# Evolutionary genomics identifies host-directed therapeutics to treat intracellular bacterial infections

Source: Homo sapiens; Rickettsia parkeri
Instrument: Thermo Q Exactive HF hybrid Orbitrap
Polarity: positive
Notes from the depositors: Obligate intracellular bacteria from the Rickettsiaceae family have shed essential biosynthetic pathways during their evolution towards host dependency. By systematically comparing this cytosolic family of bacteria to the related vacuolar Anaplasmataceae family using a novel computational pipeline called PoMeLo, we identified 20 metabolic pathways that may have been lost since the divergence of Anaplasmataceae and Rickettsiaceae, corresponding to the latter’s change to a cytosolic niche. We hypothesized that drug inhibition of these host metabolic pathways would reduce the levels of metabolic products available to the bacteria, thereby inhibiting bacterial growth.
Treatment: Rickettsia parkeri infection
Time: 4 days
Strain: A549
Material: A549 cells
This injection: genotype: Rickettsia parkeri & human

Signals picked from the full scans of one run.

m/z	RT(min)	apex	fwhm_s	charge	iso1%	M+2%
194.0447	8.64	5.2e5	4	-	-	-
339.1031	8.64	4.2e5	3	-	-	-
80.5192	8.64	3.8e5	3	-	-	-
344.0910	8.64	3.7e5	3	-	-	-
473.1772	8.65	2.5e6	3	1	24	-
304.0659	8.65	2.1e6	3	1	15	-
212.0553	8.65	4.5e5	3	-	-	-
347.1921	8.65	2.7e5	3	-	-	-
228.0687	8.65	2.2e5	4	-	-	-
665.1280	8.65	2.5e6	3	1	25	7
427.1192	8.65	2.3e6	3	1	15	-
276.0710	8.65	6.1e5	3	-	-	-
286.0556	8.65	3.8e5	3	-	-	-
748.1881	8.65	2.2e5	2	-	-	-
430.1381	8.66	1.6e6	3	-	-	-
60.0445	8.66	1.2e6	5	-	-	-
63.0634	8.66	1.0e6	3	-	-	-
88.0393	8.66	9.2e5	4	-	-	-
91.0581	8.66	7.6e5	3	-	-	-
566.1823	8.66	3.8e5	3	-	-	-
108.0624	8.66	3.6e5	4	-	-	-
453.2635	8.66	3.2e5	2	-	-	-
227.1025	8.67	2.6e6	5	-	-	-
230.1134	8.67	1.1e6	6	-	-	-
162.0760	8.67	1.0e6	9	-	-	-
366.0404	8.67	3.7e5	4	-	-	-
271.1522	8.67	2.8e5	3	-	-	-
273.1556	8.67	2.6e5	2	-	-	-
512.1721	8.67	2.4e5	2	-	-	-
255.1450	8.67	1.7e6	4	-	-	-
90.0550	8.67	6.7e5	14	-	-	-
457.1118	8.67	3.3e5	4	-	-	-
366.2133	8.67	2.9e5	4	-	-	-
289.1502	8.67	2.4e5	3	-	-	-
77.0390	8.69	4.3e5	10	-	-	-
120.0655	8.69	3.8e5	5	-	-	-
536.0385	8.69	2.4e5	7	-	-	-
349.1174	8.70	2.2e6	4	1	14	-
269.1607	8.70	1.9e6	5	1	15	-
276.1552	8.70	1.0e6	4	1	12	-
